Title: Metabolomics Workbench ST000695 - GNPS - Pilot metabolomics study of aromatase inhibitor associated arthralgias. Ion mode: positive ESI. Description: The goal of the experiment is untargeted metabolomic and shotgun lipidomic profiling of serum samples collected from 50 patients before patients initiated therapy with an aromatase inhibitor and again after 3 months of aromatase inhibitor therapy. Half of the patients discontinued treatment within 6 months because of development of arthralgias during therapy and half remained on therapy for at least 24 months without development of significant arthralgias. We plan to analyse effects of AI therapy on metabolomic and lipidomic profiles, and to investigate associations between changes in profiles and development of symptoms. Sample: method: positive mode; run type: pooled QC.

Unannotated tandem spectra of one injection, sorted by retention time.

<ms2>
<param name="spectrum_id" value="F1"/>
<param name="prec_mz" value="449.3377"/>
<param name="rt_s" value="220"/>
<Mz>449.3422 59.0632 279.2307 153.1279 431.0281 195.0347 255.0083 414.3028 133.0641 300.9716 135.1118 431.3560 431.3736 431.4058 79.0553 284.9680 254.9933 243.0148</Mz>
<intensity>999 837 229 109 96 91 82 57 54 48 43 39 39 39 33 31 30 29</intensity>
</ms2>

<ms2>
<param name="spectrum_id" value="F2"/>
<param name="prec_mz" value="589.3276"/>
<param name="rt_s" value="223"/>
<Mz>589.3253 59.0626 572.3553 195.0324 529.2393 349.2142 281.2565</Mz>
<intensity>999 136 37 16 16 13 11</intensity>
</ms2>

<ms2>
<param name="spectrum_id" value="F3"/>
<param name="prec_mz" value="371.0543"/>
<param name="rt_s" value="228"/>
<Mz>371.0517 195.0358 329.0132 116.9680 59.0623 310.9919 268.9480 268.9666 268.2645 235.0770</Mz>
<intensity>999 446 280 223 158 68 63 63 42 39</intensity>
</ms2>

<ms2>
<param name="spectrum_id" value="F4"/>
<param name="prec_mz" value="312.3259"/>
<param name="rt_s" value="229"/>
<Mz>312.3272 256.2610 118.0864 295.1934 60.0830 221.1161 139.1078 57.0727 195.0354 175.1094 295.2140 277.1806 259.2409 193.1241 256.2857 232.9750 217.0864 71.0880</Mz>
<intensity>999 143 127 52 17 16 16 13 13 11 11 8 8 7 6 6 5 5</intensity>
</ms2>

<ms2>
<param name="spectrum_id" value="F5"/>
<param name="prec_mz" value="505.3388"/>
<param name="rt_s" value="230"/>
<Mz>505.3378 59.0626 496.8853 447.3893 195.0390 469.3572 89.0599 496.8646 295.0306 133.0912</Mz>
<intensity>999 218 92 87 85 72 52 31 28 10</intensity>
</ms2>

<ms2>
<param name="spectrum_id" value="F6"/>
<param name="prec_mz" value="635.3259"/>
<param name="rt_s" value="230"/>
<Mz>635.3259 579.2647 523.1948 467.1382 219.1734 163.1107 271.2096 361.1035 279.1183 223.0557 417.1578 297.1239 317.2361</Mz>
<intensity>999 241 129 75 41 30 28 28 27 16 12 9 7</intensity>
</ms2>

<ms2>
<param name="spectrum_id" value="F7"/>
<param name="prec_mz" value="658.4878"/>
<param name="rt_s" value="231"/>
<Mz>658.4874 177.0900 459.2606 598.4229 133.0659 641.4544 459.2912 617.4136</Mz>
<intensity>999 227 47 32 24 23 17 9</intensity>
</ms2>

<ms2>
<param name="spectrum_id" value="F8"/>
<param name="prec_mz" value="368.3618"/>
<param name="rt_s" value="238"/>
<Mz>368.3653 59.0620 351.2380 351.2849 149.0217 333.2072 101.0610 351.3238 297.1970 221.0785 351.2517 133.1002 115.0720 351.2162 333.2819 323.1976 195.0401</Mz>
<intensity>999 795 675 491 350 349 303 289 265 137 92 43 40 35 34 33 26</intensity>
</ms2>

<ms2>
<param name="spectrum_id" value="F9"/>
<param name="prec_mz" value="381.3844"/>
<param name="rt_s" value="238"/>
<Mz>381.3851 336.3322 172.9403 260.9553 319.3023 200.9749 321.0269 173.0944 214.9536 195.0480 218.9811 259.0161 81.0729 195.0394 116.9676 109.1033 67.0559 133.0880</Mz>
<intensity>999 220 167 108 86 57 43 42 35 34 32 26 24 19 17 17 13 9</intensity>
</ms2>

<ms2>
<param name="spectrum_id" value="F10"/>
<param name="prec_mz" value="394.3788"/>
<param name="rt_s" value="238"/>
<Mz>59.0630 394.3770 377.3249 311.0105 195.1241 293.0092 195.0459</Mz>
<intensity>999 447 109 58 44 35 31</intensity>
</ms2>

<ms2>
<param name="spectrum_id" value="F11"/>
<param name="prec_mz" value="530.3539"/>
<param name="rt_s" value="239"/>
<Mz>195.0359 116.9663 530.3484</Mz>
<intensity>999 101 100</intensity>
</ms2>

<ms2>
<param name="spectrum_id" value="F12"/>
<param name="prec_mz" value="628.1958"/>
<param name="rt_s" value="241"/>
<Mz>371.1012 355.0697 628.1945 445.1194 223.0627 429.0902 266.9983 341.0195 281.0502 297.0826 593.1537 611.1678 207.0319 577.1270 241.0747</Mz>
<intensity>999 847 585 297 233 146 144 144 141 86 68 47 39 35 34</intensity>
</ms2>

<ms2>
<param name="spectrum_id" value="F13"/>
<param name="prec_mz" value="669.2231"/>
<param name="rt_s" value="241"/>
<Mz>669.2177 59.0649 548.9631 652.3594</Mz>
<intensity>999 204 47 34</intensity>
</ms2>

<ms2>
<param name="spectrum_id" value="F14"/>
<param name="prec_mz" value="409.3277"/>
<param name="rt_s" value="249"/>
<Mz>149.0239 392.2887 150.0269 409.3293 167.0342 280.1630 168.0373 279.1589 71.0871 113.1326 262.1544</Mz>
<intensity>999 659 436 154 144 108 73 51 36 33 30</intensity>
</ms2>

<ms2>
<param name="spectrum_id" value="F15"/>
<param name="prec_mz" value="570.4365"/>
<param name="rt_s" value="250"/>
<Mz>570.4374 177.0907 371.2131 517.4586 489.4618 535.4722 553.4872 133.0640 553.4652</Mz>
<intensity>999 539 117 90 79 74 60 41 21</intensity>
</ms2>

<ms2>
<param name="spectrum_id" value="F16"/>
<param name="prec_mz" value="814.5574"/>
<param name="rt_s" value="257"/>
<Mz>814.5595 184.0732 796.5441 811.9550 195.0384 674.4361</Mz>
<intensity>999 140 113 9 7 7</intensity>
</ms2>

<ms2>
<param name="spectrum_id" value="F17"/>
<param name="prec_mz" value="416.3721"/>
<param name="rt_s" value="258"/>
<Mz>416.3723 399.2553 399.3250 299.1588 319.2794 399.3549 371.3127 381.2945 399.1891 71.0872 129.0480 184.0704 371.2245 399.2023 255.1933 213.1277 179.0756 87.0860</Mz>
<intensity>999 450 237 111 91 82 73 69 62 59 40 36 34 31 28 26 24 17</intensity>
</ms2>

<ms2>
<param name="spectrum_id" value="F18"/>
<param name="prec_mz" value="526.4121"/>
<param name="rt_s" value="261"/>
<Mz>526.4127 177.0910 327.1847 133.0659 473.4300</Mz>
<intensity>999 707 308 105 21</intensity>
</ms2>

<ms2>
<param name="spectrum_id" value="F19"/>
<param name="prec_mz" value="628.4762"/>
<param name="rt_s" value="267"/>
<Mz>628.4776 177.0915 611.4319 355.0710 371.1030 445.1191 611.4865 415.2355 429.0906 223.0612 267.0011 133.0648 485.3438 341.0243 281.0564 569.3631 119.0872 611.5118</Mz>
<intensity>999 198 197 114 112 65 41 39 39 37 32 30 29 23 20 20 20 16</intensity>
</ms2>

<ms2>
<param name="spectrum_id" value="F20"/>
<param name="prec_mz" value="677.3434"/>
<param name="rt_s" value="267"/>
<Mz>677.3432 617.4429 59.0648 639.4624 195.0349</Mz>
<intensity>999 98 76 50 14</intensity>
</ms2>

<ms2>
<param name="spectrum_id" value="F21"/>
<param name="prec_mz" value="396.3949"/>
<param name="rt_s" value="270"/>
<Mz>59.0624 149.0231 396.3961 379.2129 261.1490 101.0608 249.0753</Mz>
<intensity>999 472 316 214 65 61 51</intensity>
</ms2>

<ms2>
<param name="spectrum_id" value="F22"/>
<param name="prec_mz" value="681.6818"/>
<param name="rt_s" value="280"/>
<Mz>344.3501 681.6816 621.3092</Mz>
<intensity>999 239 142</intensity>
</ms2>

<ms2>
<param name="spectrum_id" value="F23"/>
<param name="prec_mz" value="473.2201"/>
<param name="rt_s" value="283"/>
<Mz>417.1605 473.2232 361.0981 147.0210 305.0351 165.0315 229.0027 147.1174</Mz>
<intensity>999 425 115 108 48 41 40 36</intensity>
</ms2>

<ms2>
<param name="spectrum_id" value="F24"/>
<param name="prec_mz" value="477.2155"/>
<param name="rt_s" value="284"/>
<Mz>417.1607 335.1776 361.0971 279.1149 271.2059 223.0521 305.0344 215.1429 243.1758 213.1637</Mz>
<intensity>999 562 380 268 176 148 144 105 42 38</intensity>
</ms2>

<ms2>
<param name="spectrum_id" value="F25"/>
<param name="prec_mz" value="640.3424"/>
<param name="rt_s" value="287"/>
<Mz>623.3148 511.1918 567.2542 510.1888 640.3419 622.3129 566.2509 455.1288 454.1258 336.1813</Mz>
<intensity>999 266 251 160 149 88 74 59 51 38</intensity>
</ms2>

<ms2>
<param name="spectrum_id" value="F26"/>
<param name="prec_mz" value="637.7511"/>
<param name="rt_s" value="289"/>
<Mz>621.3099 509.1855 565.2478 453.1225 335.1775 279.1149 223.0520 271.2061</Mz>
<intensity>999 349 251 102 65 55 46 39</intensity>
</ms2>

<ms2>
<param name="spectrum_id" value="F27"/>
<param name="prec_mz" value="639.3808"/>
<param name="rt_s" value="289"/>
<Mz>622.3124 566.2512 510.1890 509.1862 454.1283 565.2491 336.1823 621.3116 335.1789 453.1246 279.1163 280.1197 272.2109 223.0525 271.2075 623.9478 224.0556 620.3201</Mz>
<intensity>999 379 286 201 116 114 110 91 88 88 76 65 64 61 52 48 38 31</intensity>
</ms2>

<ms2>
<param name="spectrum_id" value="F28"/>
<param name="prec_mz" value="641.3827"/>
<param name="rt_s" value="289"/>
<Mz>624.3204 512.1942 568.2567 511.1898 623.3135 567.2554 510.1880 455.1291</Mz>
<intensity>999 148 146 79 61 49 35 34</intensity>
</ms2>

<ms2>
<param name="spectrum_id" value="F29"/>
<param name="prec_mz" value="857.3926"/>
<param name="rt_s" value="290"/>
<Mz>237.0824 857.3809 195.0349</Mz>
<intensity>999 459 235</intensity>
</ms2>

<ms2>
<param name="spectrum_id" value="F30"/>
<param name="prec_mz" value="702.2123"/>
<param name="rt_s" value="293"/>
<Mz>702.2137 355.0706 371.1013 445.1208 429.0886 644.2958 341.0188 643.2921 281.0501 223.0633 667.1783 297.0826 266.9986 359.0285 519.1396 299.0607 285.0113 651.1436</Mz>
<intensity>999 592 575 407 393 357 203 191 146 126 121 88 78 52 40 34 30 28</intensity>
</ms2>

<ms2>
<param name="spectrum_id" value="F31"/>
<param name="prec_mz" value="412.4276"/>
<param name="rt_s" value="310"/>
<Mz>59.0634 412.4230 395.2703 395.3891 292.9991 395.3589 218.0190 311.0110 395.2451 59.0556 352.0717 100.1127 232.9806 137.1314 117.0914 228.2341 203.1201</Mz>
<intensity>999 941 935 724 445 419 311 262 148 143 139 124 113 87 80 37 35</intensity>
</ms2>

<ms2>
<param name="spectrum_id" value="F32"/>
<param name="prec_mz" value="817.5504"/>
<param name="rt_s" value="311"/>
<Mz>817.5461 688.3931 744.4561 219.1749 632.3293 800.5154 576.2662 470.2277 526.2919 163.1131 179.1068 364.1886 582.3480 195.0361 697.5193 184.0737</Mz>
<intensity>999 545 194 183 168 136 104 80 69 58 47 39 22 21 21 19</intensity>
</ms2>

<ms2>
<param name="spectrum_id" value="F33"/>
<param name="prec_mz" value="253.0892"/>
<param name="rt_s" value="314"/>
<Mz>195.0366 116.9681 59.0635 253.0931 134.9784 152.9916</Mz>
<intensity>999 548 379 97 51 32</intensity>
</ms2>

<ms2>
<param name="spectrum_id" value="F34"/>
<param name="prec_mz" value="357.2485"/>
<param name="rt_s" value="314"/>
<Mz>357.2480 340.3569 162.9468 348.2460 180.9609 240.0357 264.2633 236.2392 294.2224 236.2451 136.9348</Mz>
<intensity>999 334 317 271 134 116 61 58 48 29 11</intensity>
</ms2>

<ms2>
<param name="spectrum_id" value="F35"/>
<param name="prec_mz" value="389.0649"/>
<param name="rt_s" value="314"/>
<Mz>195.0356 116.9681 371.0549 389.0648 134.9790</Mz>
<intensity>999 247 192 60 41</intensity>
</ms2>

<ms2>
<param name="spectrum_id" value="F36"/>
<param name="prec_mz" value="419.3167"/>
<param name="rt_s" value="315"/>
<Mz>149.0226 419.3156 275.1585 127.1459 57.0716 350.2450 297.7200 293.1715 71.0866 275.1729 195.0425 59.0629 167.0341 85.1043 358.7581</Mz>
<intensity>999 453 302 177 138 124 114 113 91 82 81 76 64 46 31</intensity>
</ms2>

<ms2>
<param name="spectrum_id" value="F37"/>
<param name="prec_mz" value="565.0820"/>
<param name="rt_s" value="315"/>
<Mz>371.0538 195.0357 329.0074 565.0789</Mz>
<intensity>999 223 114 81</intensity>
</ms2>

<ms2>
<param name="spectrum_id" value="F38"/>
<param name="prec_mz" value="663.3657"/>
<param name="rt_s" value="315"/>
<Mz>663.3715 59.0628 184.0799 185.0693 195.0423</Mz>
<intensity>999 110 52 22 13</intensity>
</ms2>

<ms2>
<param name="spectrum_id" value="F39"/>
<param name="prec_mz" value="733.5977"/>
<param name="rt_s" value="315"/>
<Mz>675.5404 184.0732 733.5923</Mz>
<intensity>999 271 151</intensity>
</ms2>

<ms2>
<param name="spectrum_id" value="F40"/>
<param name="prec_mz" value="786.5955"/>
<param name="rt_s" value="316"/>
<Mz>786.5970 184.0732 728.5183 751.2314 697.5202 726.5397 592.4570 768.5571 751.5349 599.4955 768.4847 728.5630</Mz>
<intensity>999 168 153 25 16 13 11 10 9 7 6 6</intensity>
</ms2>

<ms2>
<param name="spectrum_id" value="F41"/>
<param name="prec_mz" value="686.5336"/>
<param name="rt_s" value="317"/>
<Mz>675.5435 638.4457 686.5244 184.0729 514.4535 474.4724 645.2771 657.5130</Mz>
<intensity>999 404 389 347 199 46 36 31</intensity>
</ms2>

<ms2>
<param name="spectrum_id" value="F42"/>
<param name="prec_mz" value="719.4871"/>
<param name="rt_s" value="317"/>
<Mz>219.1733 702.4474 184.0720 496.2810 616.3965 195.0396 701.5522 646.3889</Mz>
<intensity>999 986 330 131 51 36 36 35</intensity>
</ms2>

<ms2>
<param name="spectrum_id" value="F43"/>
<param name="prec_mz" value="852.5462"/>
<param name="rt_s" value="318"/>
<Mz>575.5003 852.5551 835.5312</Mz>
<intensity>999 159 132</intensity>
</ms2>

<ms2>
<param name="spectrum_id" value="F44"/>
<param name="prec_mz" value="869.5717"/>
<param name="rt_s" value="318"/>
<Mz>675.5392 869.5677 184.0734</Mz>
<intensity>999 222 160</intensity>
</ms2>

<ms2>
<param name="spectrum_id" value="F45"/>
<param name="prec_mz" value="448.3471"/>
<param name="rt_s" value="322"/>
<Mz>448.3525 192.1128 253.0868 195.0374 297.2802 165.0907 367.3412 149.0224 196.0349 116.9690 59.0652 254.0874 141.1622</Mz>
<intensity>999 502 346 303 300 260 222 212 162 94 67 46 34</intensity>
</ms2>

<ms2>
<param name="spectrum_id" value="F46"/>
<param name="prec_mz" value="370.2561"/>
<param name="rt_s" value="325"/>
<Mz>370.2584 361.2517 162.9461 262.2525 355.2545 222.0242 239.1377 353.3353 136.9298 180.9555 240.0290 312.2278 184.0741 325.3302 118.9205 91.0540 294.2091 104.1121</Mz>
<intensity>999 229 138 130 46 45 37 34 29 28 27 26 20 20 17 13 13 12</intensity>
</ms2>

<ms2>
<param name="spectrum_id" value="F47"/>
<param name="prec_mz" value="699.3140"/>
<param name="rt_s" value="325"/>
<Mz>697.5108 184.0729 654.4277 119.0870 253.0872 675.5308 515.4572 639.4571 516.4718 120.0860 364.1696 540.4987</Mz>
<intensity>999 992 871 578 421 393 344 287 258 249 144 88</intensity>
</ms2>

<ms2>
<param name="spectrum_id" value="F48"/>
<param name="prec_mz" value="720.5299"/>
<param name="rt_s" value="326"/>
<Mz>720.5352 621.3472 690.9949 500.4865 518.4911 184.0725 680.4279 461.7918 280.2690 185.0785</Mz>
<intensity>999 449 96 65 62 40 24 23 18 14</intensity>
</ms2>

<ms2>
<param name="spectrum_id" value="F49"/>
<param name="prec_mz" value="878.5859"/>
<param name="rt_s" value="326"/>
<Mz>601.5181 878.5751 861.5411 861.6118 684.2703 861.5756</Mz>
<intensity>999 126 125 47 32 32</intensity>
</ms2>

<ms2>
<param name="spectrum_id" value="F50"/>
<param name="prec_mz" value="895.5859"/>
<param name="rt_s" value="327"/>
<Mz>701.5588 895.5903 184.0730</Mz>
<intensity>999 165 146</intensity>
</ms2>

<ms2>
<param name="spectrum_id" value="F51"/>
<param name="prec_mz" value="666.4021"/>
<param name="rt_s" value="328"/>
<Mz>621.3475 666.4045 649.3333</Mz>
<intensity>999 182 116</intensity>
</ms2>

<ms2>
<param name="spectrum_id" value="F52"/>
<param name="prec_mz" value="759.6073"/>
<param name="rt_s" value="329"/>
<Mz>701.5590 184.0738 699.5377</Mz>
<intensity>999 359 30</intensity>
</ms2>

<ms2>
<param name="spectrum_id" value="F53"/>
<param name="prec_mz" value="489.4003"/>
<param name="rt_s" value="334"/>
<Mz>489.4038 195.0379 59.0632 237.0842 295.1429 328.2589 392.3444 116.9692 327.2412 327.2636 297.0389 431.1084</Mz>
<intensity>999 144 129 124 83 68 45 29 21 14 13 8</intensity>
</ms2>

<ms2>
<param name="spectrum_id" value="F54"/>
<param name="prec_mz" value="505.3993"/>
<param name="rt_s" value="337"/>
<Mz>505.4026 59.0627 392.2341</Mz>
<intensity>999 464 47</intensity>
</ms2>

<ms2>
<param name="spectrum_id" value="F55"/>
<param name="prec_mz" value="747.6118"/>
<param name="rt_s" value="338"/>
<Mz>689.5593 747.6066 184.0730</Mz>
<intensity>999 376 325</intensity>
</ms2>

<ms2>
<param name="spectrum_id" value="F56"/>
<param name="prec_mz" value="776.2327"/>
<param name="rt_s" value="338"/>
<Mz>776.2329 371.1037 355.0700 445.1218 503.1051 184.0734 429.0911 341.0186 281.0527 741.1828 297.0813 223.0663 185.0772 717.4492 741.2198 267.0036 359.0301 519.1509</Mz>
<intensity>999 409 379 258 199 180 174 141 117 109 106 58 47 41 39 31 31 28</intensity>
</ms2>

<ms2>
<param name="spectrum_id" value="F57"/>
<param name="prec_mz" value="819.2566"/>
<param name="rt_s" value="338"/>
<Mz>819.2591 59.0639 184.0713 760.4792 760.5844 219.1810 800.0086 528.4785 220.1812</Mz>
<intensity>999 90 73 40 40 33 14 11 7</intensity>
</ms2>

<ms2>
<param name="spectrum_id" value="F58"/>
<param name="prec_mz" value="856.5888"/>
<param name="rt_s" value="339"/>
<Mz>856.5900 798.5618 579.5275 184.0750 577.5168 578.5187 796.5303 839.5277 59.0625 839.5657 593.4047 711.5325 578.5429 542.3195 798.6281 796.5552</Mz>
<intensity>999 211 134 60 57 56 29 26 25 14 11 10 9 7 7 7</intensity>
</ms2>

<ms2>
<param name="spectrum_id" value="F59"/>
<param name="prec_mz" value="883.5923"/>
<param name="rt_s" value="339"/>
<Mz>689.5598 883.5875 184.0735</Mz>
<intensity>999 227 181</intensity>
</ms2>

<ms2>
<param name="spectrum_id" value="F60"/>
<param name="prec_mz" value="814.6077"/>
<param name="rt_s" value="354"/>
<Mz>756.5557 814.6017 184.0736</Mz>
<intensity>999 248 111</intensity>
</ms2>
